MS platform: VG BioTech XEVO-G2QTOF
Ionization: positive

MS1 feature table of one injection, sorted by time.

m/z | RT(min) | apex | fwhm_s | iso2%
354.932 | 0.74 | 7.9e2 | 2 | -
413.870 | 0.74 | 6.2e2 | 2 | -
106.003 | 0.74 | 5.5e2 | 3 | -
355.935 | 0.74 | 5.3e2 | 1 | -
697.869 | 0.74 | 4.5e2 | 1 | -
470.909 | 0.74 | 4.1e2 | 1 | -
287.955 | 0.74 | 4.0e2 | 1 | -
74.032 | 0.74 | 3.7e2 | 2 | -
755.858 | 0.74 | 3.6e2 | 1 | -
538.886 | 0.74 | 3.5e2 | 1 | -
696.873 | 0.74 | 3.3e2 | 3 | -
867.849 | 0.74 | 3.2e2 | 2 | -
158.007 | 0.74 | 3.1e2 | 0 | -
298.941 | 0.74 | 7.3e2 | 3 | -
611.888 | 0.74 | 7.1e2 | 3 | -
423.958 | 0.74 | 3.9e2 | 1 | -
100.023 | 0.74 | 3.4e2 | 2 | -
219.984 | 0.74 | 8.2e2 | 3 | -
613.891 | 0.74 | 7.3e2 | 1 | -
315.953 | 0.74 | 4.2e2 | 2 | -
500.911 | 0.74 | 3.1e2 | 1 | -
316.958 | 0.74 | 3.0e2 | 1 | -
499.918 | 0.74 | 3.0e2 | 1 | -
582.885 | 0.74 | 5.7e2 | 2 | -
288.955 | 0.74 | 5.6e2 | 2 | -
414.921 | 0.74 | 5.3e2 | 1 | -
726.862 | 0.74 | 4.3e2 | 1 | -
454.901 | 0.74 | 4.0e2 | 2 | -
612.881 | 0.75 | 7.6e2 | 3 | -
66.018 | 0.75 | 6.8e2 | 3 | -
157.016 | 0.75 | 6.7e2 | 1 | -
240.952 | 0.75 | 5.9e2 | 2 | -
451.899 | 0.75 | 5.4e2 | 2 | -
227.989 | 0.75 | 4.6e2 | 2 | -
583.398 | 0.75 | 4.1e2 | 1 | -
755.877 | 0.75 | 3.7e2 | 1 | -
842.847 | 0.75 | 3.5e2 | 0 | -
753.866 | 0.75 | 3.4e2 | 2 | -
752.864 | 0.75 | 3.3e2 | 1 | -
70.979 | 0.75 | 2.9e2 | 2 | -
754.857 | 0.75 | 6.3e2 | 2 | -
158.013 | 0.75 | 5.0e2 | 2 | -
644.881 | 0.75 | 4.2e2 | 2 | -
337.967 | 0.75 | 3.6e2 | 2 | -
355.928 | 0.75 | 3.5e2 | 1 | -
267.012 | 0.75 | 3.4e2 | 1 | -
496.899 | 0.75 | 6.2e2 | 1 | -
527.899 | 0.75 | 5.6e2 | 2 | -
812.850 | 0.75 | 4.0e2 | 1 | -
424.957 | 0.75 | 3.5e2 | 1 | -
242.914 | 0.75 | 3.3e2 | 3 | -
615.886 | 0.75 | 3.3e2 | 1 | -
357.927 | 0.75 | 3.0e2 | 1 | -
107.001 | 0.75 | 7.3e2 | 2 | -
185.961 | 0.75 | 6.7e2 | 3 | -
272.944 | 0.75 | 5.6e2 | 0 | -
157.014 | 0.75 | 5.3e2 | 3 | -
586.891 | 0.75 | 3.8e2 | 1 | -
413.920 | 0.75 | 6.8e2 | 3 | -
499.909 | 0.75 | 5.4e2 | 3 | -
726.873 | 0.75 | 3.2e2 | 1 | -
356.930 | 0.76 | 6.2e2 | 1 | -
413.870 | 0.76 | 6.1e2 | 1 | -
228.968 | 0.76 | 6.0e2 | 3 | -
868.845 | 0.76 | 5.7e2 | 2 | -
297.941 | 0.76 | 5.6e2 | 3 | -
265.016 | 0.76 | 7.9e2 | 3 | -
468.910 | 0.76 | 6.1e2 | 2 | -
528.907 | 0.76 | 4.0e2 | 1 | -
160.992 | 0.76 | 3.9e2 | 4 | -
240.917 | 0.76 | 3.6e2 | 1 | -
94.546 | 0.76 | 3.5e2 | 2 | -
755.867 | 0.76 | 3.4e2 | 1 | -
74.530 | 0.76 | 2.9e2 | 2 | -
497.906 | 0.76 | 7.6e2 | 3 | -
470.919 | 0.76 | 4.1e2 | 1 | -
698.864 | 0.76 | 3.5e2 | 2 | -
414.920 | 0.76 | 3.5e2 | 1 | -
158.007 | 0.76 | 3.3e2 | 1 | -
289.957 | 0.76 | 3.2e2 | 2 | -
243.996 | 0.76 | 6.4e2 | 2 | -
287.959 | 0.76 | 4.7e2 | 2 | -
451.904 | 0.76 | 4.4e2 | 1 | -
869.348 | 0.76 | 2.9e2 | 1 | -
263.934 | 0.76 | 5.0e2 | 3 | -
298.938 | 0.77 | 4.6e2 | 1 | -
525.909 | 0.77 | 7.3e2 | 1 | -
355.935 | 0.77 | 4.0e2 | 1 | -
149.952 | 0.77 | 3.8e2 | 3 | -
244.912 | 0.77 | 3.3e2 | 1 | -
243.004 | 0.77 | 4.5e2 | 1 | -
451.898 | 0.77 | 3.5e2 | 1 | -
411.932 | 0.77 | 7.1e2 | 1 | -
642.893 | 0.77 | 6.2e2 | 1 | -
244.001 | 0.77 | 3.4e2 | 1 | -
95.061 | 0.77 | 3.2e2 | 1 | -
106.005 | 0.77 | 3.1e2 | 1 | -
244.948 | 0.77 | 3.0e2 | 1 | -
413.865 | 0.77 | 3.0e2 | 1 | -
147.111 | 0.78 | 3.1e2 | 1 | -
